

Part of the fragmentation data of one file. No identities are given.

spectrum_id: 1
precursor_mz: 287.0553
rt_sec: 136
ions:
- {mz: 287.055, intensity: 999}
